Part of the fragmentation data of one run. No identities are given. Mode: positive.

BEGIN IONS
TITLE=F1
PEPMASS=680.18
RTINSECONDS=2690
663.2675 100
661.4146 18
660.5550 12
612.8013 11
479.2892 11
632.7136 10
623.0993 8
610.8836 8
611.7990 8
633.7158 6
544.7011 6
542.8520 5
620.8320 5
634.6837 5
566.6675 4
644.5789 4
408.8936 3
480.3037 3
678.5323 3
621.9514 3
461.4167 3
610.2475 3
END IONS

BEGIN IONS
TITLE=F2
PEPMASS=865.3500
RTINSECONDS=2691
633.3553 100
665.3984 31
634.3625 19
666.4396 8
802.3471 7
801.3421 7
249.0711 4
803.2864 3
664.7207 3
800.4848 2
663.4137 2
833.3093 1
847.3430 1
END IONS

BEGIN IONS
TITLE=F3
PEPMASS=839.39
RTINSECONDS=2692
607.3458 100
639.3715 38
608.4628 23
323.1744 11
249.0822 11
640.4625 9
776.3694 5
355.2117 4
777.3835 3
807.3893 2
775.1959 2
END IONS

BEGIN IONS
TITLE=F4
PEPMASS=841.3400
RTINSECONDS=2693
607.3602 100
639.3500 38
608.3774 37
609.4019 24
640.3715 16
323.1734 10
641.4179 10
249.0862 8
355.1655 4
324.1789 2
250.2008 1
778.3806 1
777.4435 1
END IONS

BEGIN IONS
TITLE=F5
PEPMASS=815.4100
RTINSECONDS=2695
583.3603 100
615.4067 36
582.3352 23
614.4780 11
581.3503 11
584.4590 11
249.0676 5
613.3361 5
616.4092 4
323.1472 4
752.4003 2
753.2902 2
783.3643 2
355.2359 1
END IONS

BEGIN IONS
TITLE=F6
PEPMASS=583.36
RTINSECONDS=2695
249.0630 100
323.1618 29
250.1012 12
185.0211 7
213.1361 6
324.2047 6
231.1845 6
203.1026 5
243.1926 3
175.2166 3
221.1797 3
267.0746 3
195.0600 2
198.1233 1
186.9788 1
165.1246 1
189.1028 1
204.0510 1
251.0938 1
END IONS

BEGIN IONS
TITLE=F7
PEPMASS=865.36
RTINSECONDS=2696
633.3500 100
665.3378 37
634.4086 24
666.4724 9
801.3798 9
802.3478 8
803.3194 5
249.0529 4
663.4749 3
800.4608 3
846.5272 2
847.4620 1
796.7460 1
END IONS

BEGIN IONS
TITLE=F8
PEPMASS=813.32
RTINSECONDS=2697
581.2812 100
613.2702 38
751.3789 12
582.3126 8
750.3118 8
249.0377 7
323.2167 4
614.3394 4
749.2786 2
611.5294 2
355.2245 2
781.0627 1
END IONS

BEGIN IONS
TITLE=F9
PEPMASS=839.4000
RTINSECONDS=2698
607.3171 100
639.3354 38
608.4120 25
323.2627 10
249.0787 10
640.4557 10
776.3638 7
777.3901 5
355.1599 4
775.4448 2
807.3551 1
250.1699 1
END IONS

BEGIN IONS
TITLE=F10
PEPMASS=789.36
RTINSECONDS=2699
557.2691 100
589.3503 41
558.3862 10
249.1500 7
590.3785 4
555.3779 1
757.2988 1
742.3765 1
726.4356 1
END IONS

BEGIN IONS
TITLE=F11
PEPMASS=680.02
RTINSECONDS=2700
663.4003 100
661.4258 33
479.4386 32
660.4748 31
610.7087 29
612.7540 28
662.6188 27
623.1351 19
542.5872 18
678.4738 17
544.7148 13
632.7994 12
633.7208 10
622.0466 9
461.3740 9
611.7440 9
550.7808 8
554.7592 8
498.8860 8
313.2214 8
620.7167 8
413.2313 8
END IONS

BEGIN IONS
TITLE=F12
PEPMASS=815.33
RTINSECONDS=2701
583.3859 100
581.3735 47
615.3874 38
582.3951 29
613.3633 18
614.4559 13
249.1115 8
323.1465 7
752.3572 3
355.2664 2
753.3208 1
751.3520 1
END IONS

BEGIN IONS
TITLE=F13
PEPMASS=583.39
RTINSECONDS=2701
249.0792 100
323.1607 28
250.1438 11
213.0486 7
185.1136 6
231.1205 5
203.1601 4
175.0550 4
221.0798 3
324.2134 3
321.2443 2
267.1368 2
243.2831 2
195.1417 1
317.2219 1
204.1516 1
END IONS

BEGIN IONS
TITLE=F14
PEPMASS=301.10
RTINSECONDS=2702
170.8854 100
189.0069 98
190.0301 15
171.9098 8
153.0317 3
END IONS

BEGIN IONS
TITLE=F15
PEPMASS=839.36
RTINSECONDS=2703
607.3389 100
639.3355 41
608.3082 20
323.1357 11
776.2902 10
249.1010 9
640.3585 7
777.3978 5
355.2091 4
775.3456 2
267.0506 2
807.2681 2
637.4334 1
324.2183 1
250.1663 1
443.1317 1
END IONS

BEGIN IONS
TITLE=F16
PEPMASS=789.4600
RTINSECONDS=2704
557.2979 100
589.3135 38
558.3257 16
249.2110 6
590.3871 6
555.3115 2
726.2578 1
757.3679 1
END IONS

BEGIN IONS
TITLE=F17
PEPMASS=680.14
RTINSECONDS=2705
663.3946 100
662.6901 34
661.1585 30
610.7272 19
479.2479 18
544.8456 15
612.7487 15
461.5270 10
542.6915 9
632.7066 9
611.7911 8
634.7266 8
481.2345 8
496.8734 6
620.5605 6
313.2717 5
478.5590 5
554.8420 5
409.0186 5
633.6749 5
678.5447 5
540.4316 4
END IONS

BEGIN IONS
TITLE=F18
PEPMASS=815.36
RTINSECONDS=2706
583.3857 100
582.4691 43
581.3824 42
615.3494 38
613.3333 16
614.3624 16
249.1038 10
323.1655 6
584.3625 6
616.3642 2
752.1342 2
355.1824 2
250.1802 1
783.3855 1
END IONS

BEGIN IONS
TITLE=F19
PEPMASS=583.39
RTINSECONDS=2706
249.0755 100
323.1013 27
250.1708 14
185.0317 6
324.1851 6
203.1197 6
213.1808 6
231.0870 5
243.2786 4
266.9912 4
175.1669 3
221.1560 3
195.1035 1
187.1954 1
189.0177 1
198.0713 1
END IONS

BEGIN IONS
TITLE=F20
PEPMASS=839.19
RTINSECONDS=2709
607.3474 100
639.3220 39
775.3055 16
776.2929 11
323.2398 10
249.1282 8
777.3530 5
355.2324 4
267.1561 1
807.1472 1
END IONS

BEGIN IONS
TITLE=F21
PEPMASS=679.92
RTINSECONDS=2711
661.3923 100
479.2729 77
663.4490 74
610.7455 71
612.7704 60
662.5952 52
660.4938 44
542.4724 42
480.2294 36
478.3826 30
633.7114 26
461.2506 25
611.6249 24
632.7054 24
618.5732 21
622.1136 20
544.7253 20
550.9113 20
623.4117 18
314.1132 18
620.6396 17
540.4155 16
END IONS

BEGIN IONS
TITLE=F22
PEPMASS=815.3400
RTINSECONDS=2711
583.3712 100
582.3206 47
615.4160 39
581.3239 24
614.4035 19
249.0385 10
613.3382 9
584.4581 7
323.2408 5
616.4271 2
355.1671 2
752.3876 2
324.2345 1
END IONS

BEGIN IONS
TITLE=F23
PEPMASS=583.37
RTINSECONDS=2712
249.0947 100
323.1339 21
250.1222 19
324.2228 9
213.0766 7
203.1539 6
185.1329 5
221.0634 4
267.0084 3
231.1075 3
243.1561 3
175.0658 2
251.2376 2
194.9981 2
214.1741 2
176.1400 1
317.2450 1
321.2439 1
171.0314 1
232.1522 1
END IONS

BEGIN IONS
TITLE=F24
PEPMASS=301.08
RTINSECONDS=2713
188.9426 100
170.9525 92
190.0572 11
172.0124 5
153.1483 3
END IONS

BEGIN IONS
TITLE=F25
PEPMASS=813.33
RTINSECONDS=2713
581.2826 100
613.3242 39
582.3218 14
750.3181 9
249.1278 7
323.1205 5
614.3726 5
751.3403 4
749.5153 2
355.2339 2
781.4064 1
END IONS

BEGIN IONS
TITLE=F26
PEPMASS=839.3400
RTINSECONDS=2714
607.3414 100
639.3221 40
776.3577 13
775.3244 11
323.1818 10
249.1330 8
777.4005 6
608.4014 5
355.3065 4
640.4019 2
774.1398 1
807.3425 1
END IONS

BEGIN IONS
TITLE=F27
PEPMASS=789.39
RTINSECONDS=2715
557.3233 100
589.3187 41
558.2999 11
249.0607 6
556.4248 5
590.3290 4
757.3596 1
555.2578 1
END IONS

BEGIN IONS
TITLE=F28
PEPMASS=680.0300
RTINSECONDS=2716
663.4093 100
479.2966 48
610.7350 40
612.7617 36
661.5223 35
461.3226 30
662.6771 27
660.6781 25
542.8052 22
313.3655 20
544.8629 20
480.3735 19
623.0443 17
633.6891 16
611.8998 15
621.1241 14
632.6741 14
554.7023 12
481.3007 11
670.3788 11
646.9099 10
552.2319 10
END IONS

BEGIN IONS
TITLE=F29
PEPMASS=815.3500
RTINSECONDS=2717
583.3557 100
581.3264 89
582.3431 68
615.3631 37
613.3694 35
614.4008 27
249.1495 10
323.1619 8
355.2651 3
324.2226 2
783.2687 2
250.1233 2
752.3848 2
584.3631 2
751.3911 1
END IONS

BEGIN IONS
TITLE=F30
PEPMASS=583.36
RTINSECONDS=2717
249.0573 100
250.1560 25
323.1499 24
324.2617 11
203.1449 7
185.1299 7
213.0669 6
267.1194 4
231.1729 4
175.0968 3
243.2768 3
221.1708 3
214.0943 3
186.0361 2
251.0568 2
187.1807 2
173.0581 1
204.1405 1
242.3022 1
END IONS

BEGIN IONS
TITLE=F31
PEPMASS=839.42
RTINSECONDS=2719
607.3693 100
639.3245 38
608.4268 23
776.4189 16
323.1302 11
249.0991 10
640.3077 7
777.3419 6
775.5268 4
355.1932 3
820.4545 1
807.5055 1
637.4955 1
324.1488 1
250.2065 1
821.4507 1
770.4711 1
END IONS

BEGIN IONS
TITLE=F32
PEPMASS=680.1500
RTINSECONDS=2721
663.1674 100
678.4974 28
479.3738 21
610.6701 21
661.5527 18
660.7262 15
461.4073 15
544.6393 15
481.3244 13
612.6677 12
313.2634 11
542.7608 9
623.1875 8
649.7623 7
611.8373 7
480.3520 7
201.0367 7
408.8351 6
656.4572 6
564.7419 6
634.8448 5
433.3209 5
END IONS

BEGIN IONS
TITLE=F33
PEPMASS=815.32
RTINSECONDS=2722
581.3983 100
583.3522 45
582.3833 42
613.3644 41
614.3734 18
615.3815 17
249.1060 9
323.2185 6
355.2177 2
250.2118 1
324.2720 1
781.2281 1
END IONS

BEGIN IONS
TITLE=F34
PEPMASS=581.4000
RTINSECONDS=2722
249.0563 100
323.0967 35
250.1623 16
213.0681 6
203.0916 6
324.0833 6
185.1205 5
231.0505 3
221.1484 3
241.2046 3
175.1359 2
267.0831 2
214.1873 1
195.0960 1
199.0772 1
222.0806 1
END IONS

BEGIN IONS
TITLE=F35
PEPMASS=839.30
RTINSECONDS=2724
607.3174 100
639.3233 40
776.3555 20
775.3381 13
323.1414 12
608.3324 10
249.0679 9
777.3881 7
640.3591 4
355.2299 3
774.4330 3
637.4288 2
770.5126 2
267.0805 2
807.1936 2
821.4210 1
815.8478 1
END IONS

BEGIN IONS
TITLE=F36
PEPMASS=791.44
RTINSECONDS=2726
558.3615 100
590.3837 40
557.3203 30
559.3561 25
589.3934 12
591.3768 11
249.1049 4
250.0631 3
560.3465 2
END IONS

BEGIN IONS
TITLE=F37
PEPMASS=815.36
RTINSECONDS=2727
581.2956 100
582.2985 91
583.3588 74
613.3461 39
614.3498 36
615.3798 27
249.1230 11
323.1675 8
324.1996 3
250.1892 3
355.1612 2
782.3735 2
752.4049 1
584.4813 1
END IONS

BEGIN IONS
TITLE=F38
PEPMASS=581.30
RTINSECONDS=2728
249.0638 100
323.1208 33
250.1248 17
213.0887 8
203.1131 8
185.0738 7
231.0780 6
324.2343 6
221.0851 5
175.1154 3
267.0007 2
195.1147 2
241.1997 1
198.2005 1
161.0583 1
183.1660 1
268.0419 1
186.0533 1
321.1605 1
232.0951 1
204.2219 1
165.1119 1
END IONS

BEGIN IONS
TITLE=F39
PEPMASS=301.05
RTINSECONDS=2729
188.9921 100
171.0301 74
190.0091 10
172.0624 4
END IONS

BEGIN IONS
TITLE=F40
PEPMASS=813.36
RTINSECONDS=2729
581.2971 100
613.3514 39
582.3309 14
249.1731 7
750.3590 7
323.1823 6
614.3594 5
749.2728 2
751.4328 2
355.2293 2
781.2045 2
END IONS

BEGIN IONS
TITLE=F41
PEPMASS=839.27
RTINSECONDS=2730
607.3145 100
639.2858 42
776.3038 25
608.3601 16
775.3275 14
323.1747 14
249.1228 9
777.2945 7
640.3337 6
774.3271 5
355.2172 4
637.4374 3
821.3238 2
770.6380 2
820.5121 2
702.7476 2
792.6296 2
605.3734 1
701.5108 1
807.2984 1
773.2391 1
551.5444 1
END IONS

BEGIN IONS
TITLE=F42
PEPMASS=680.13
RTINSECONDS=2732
663.3563 100
661.4271 44
479.2591 43
612.6358 38
481.3522 36
542.7322 35
610.7914 31
660.5311 30
662.6016 29
313.2291 28
461.3550 23
544.6219 20
480.4245 20
621.8033 14
622.8424 14
632.9070 13
678.5942 13
462.3179 12
634.9811 12
623.6818 12
564.7813 11
496.9888 11
END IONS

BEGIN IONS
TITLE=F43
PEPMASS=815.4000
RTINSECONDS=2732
581.3760 100
582.3735 93
583.3592 53
613.3553 39
614.3395 36
615.3559 21
249.1663 10
323.1578 7
250.1477 3
324.1693 3
782.3712 2
752.4697 1
355.2730 1
END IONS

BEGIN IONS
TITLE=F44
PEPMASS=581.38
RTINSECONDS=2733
249.0419 100
250.1315 50
323.1035 36
324.1861 13
203.1422 9
185.1976 7
213.0873 7
231.1688 5
204.1118 4
221.0993 4
232.1059 4
222.2390 4
214.1743 4
267.0715 3
241.1871 2
159.0214 2
242.1655 2
175.1392 2
198.1370 2
171.0341 2
186.1361 2
196.1786 2
END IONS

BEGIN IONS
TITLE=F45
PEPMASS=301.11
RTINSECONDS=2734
188.9666 100
170.9459 89
171.9109 14
190.0011 10
231.0116 1
END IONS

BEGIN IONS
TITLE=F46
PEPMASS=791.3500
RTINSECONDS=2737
558.3317 100
590.3650 49
557.2844 35
559.3270 28
589.3791 13
591.3681 12
249.0924 6
250.1116 2
773.4990 1
560.4284 1
758.2358 1
END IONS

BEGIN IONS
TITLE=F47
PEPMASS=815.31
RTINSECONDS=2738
581.3370 100
582.3360 46
613.3308 37
583.3669 21
614.3616 19
615.3483 7
249.1112 7
323.1409 6
355.1977 2
324.2933 1
250.1089 1
END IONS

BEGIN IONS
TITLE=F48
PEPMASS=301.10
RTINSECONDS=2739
170.9991 100
188.9884 93
171.9592 12
190.0621 7
152.9637 2
END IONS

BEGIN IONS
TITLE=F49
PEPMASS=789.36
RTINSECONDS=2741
557.3416 100
589.3842 33
556.4965 13
249.1332 7
588.5878 6
555.3409 4
558.3887 3
757.2906 1
587.3752 1
590.2790 1
726.3428 1
END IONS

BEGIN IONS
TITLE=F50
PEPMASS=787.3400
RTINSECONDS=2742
555.2858 100
587.3987 35
554.3235 26
553.3336 10
556.3116 8
586.3381 8
725.4019 6
249.0880 6
585.3580 4
718.7143 2
755.2175 1
588.5165 1
724.2853 1
768.8223 1
END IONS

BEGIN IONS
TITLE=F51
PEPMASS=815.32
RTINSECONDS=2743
581.3184 100
582.3608 47
613.3088 40
614.3351 18
583.3372 15
249.1125 7
615.4821 6
323.1462 5
355.1926 2
250.1975 1
781.2958 1
324.2159 1
END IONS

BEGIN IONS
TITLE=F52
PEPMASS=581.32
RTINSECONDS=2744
249.0602 100
323.1310 34
250.1324 10
213.1218 8
203.0780 7
185.1715 6
231.0918 4
324.2303 4
221.0619 4
175.1947 3
241.1851 2
267.0118 2
198.1423 1
195.0234 1
165.0594 1
END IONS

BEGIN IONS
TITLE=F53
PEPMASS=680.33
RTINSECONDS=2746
663.3079 100
479.3101 34
481.4276 27
662.5992 18
661.3202 17
610.6816 17
612.8344 15
544.6967 13
611.8073 12
461.3453 12
542.6996 10
623.2036 9
633.5062 7
200.9726 7
645.6225 6
480.4737 6
313.2426 6
620.9567 5
543.7175 5
496.4910 4
563.8705 3
644.1848 3
END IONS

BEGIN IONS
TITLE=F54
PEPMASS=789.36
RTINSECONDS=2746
557.3132 100
589.3854 39
556.4914 17
249.0818 7
588.5347 6
555.3004 6
558.4357 4
590.4140 2
587.5284 2
726.2854 2
757.3344 2
END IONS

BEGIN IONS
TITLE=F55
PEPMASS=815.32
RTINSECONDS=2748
581.3319 100
582.3514 63
613.3547 36
614.3659 23
583.3519 21
249.0869 8
615.4042 7
323.2041 5
250.1343 2
355.2424 1
324.2649 1
781.2271 1
END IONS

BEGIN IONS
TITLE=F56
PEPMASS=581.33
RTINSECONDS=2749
249.0545 100
323.1940 38
250.0840 14
213.0673 8
203.1776 6
185.0940 6
324.2156 5
231.0763 4
241.1845 3
221.0996 3
175.0836 2
161.0427 2
321.2082 2
267.1595 2
214.1299 1
189.0648 1
END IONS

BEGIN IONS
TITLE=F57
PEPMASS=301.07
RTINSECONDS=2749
188.9242 100
170.9970 93
189.9802 16
171.9094 5
153.1956 1
END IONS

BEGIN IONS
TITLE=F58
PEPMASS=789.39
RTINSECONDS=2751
557.3226 100
589.3724 39
556.4973 19
588.5236 8
249.0963 6
555.5222 6
558.3232 4
590.4608 2
587.3931 1
757.3268 1
END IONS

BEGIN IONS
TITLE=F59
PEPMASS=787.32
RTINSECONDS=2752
555.3367 100
554.5204 40
587.3388 36
586.5011 13
553.3131 10
249.1304 9
585.4949 5
725.3237 5
556.4238 3
724.6057 2
588.5180 1
755.3417 1
769.6261 1
END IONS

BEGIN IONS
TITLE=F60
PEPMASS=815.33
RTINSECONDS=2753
581.3525 100
582.3262 92
613.3350 39
614.3355 36
583.3193 30
615.3439 10
249.0767 9
323.1403 6
324.2211 3
355.2396 2
250.1558 2
356.2928 1
781.4911 1
782.3062 1
END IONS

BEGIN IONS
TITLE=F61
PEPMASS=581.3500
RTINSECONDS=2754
249.1135 100
323.0747 32
250.1968 17
324.1921 8
185.1558 7
213.1213 7
203.1217 6
231.1132 4
221.1588 3
175.1292 3
198.1061 2
241.2212 2
321.0632 2
267.0746 2
165.0890 1
161.0538 1
195.0022 1
171.1668 1
232.1904 1
END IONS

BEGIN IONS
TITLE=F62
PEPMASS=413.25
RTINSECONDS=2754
301.0893 100
302.0934 15
188.9137 11
171.0070 8
344.8484 3
352.7807 2
354.8754 1
END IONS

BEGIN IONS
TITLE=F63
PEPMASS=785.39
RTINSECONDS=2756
553.2732 100
585.3273 35
554.2990 20
586.2796 7
249.1360 6
723.4227 2
647.3267 1
753.2003 1
END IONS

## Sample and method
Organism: Ostreococcus marinus
Acquired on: LTQ XL
Preparation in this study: Total lipid extracts of phytoplankton cultures analysed by LC-MS on an LTQ XL in positive ion mode.
Extract: total lipid extract
Method: LTQ XL, positive mode
Study: Eukaryotic marine phytoplankton cultures total lipid extracts positive mode
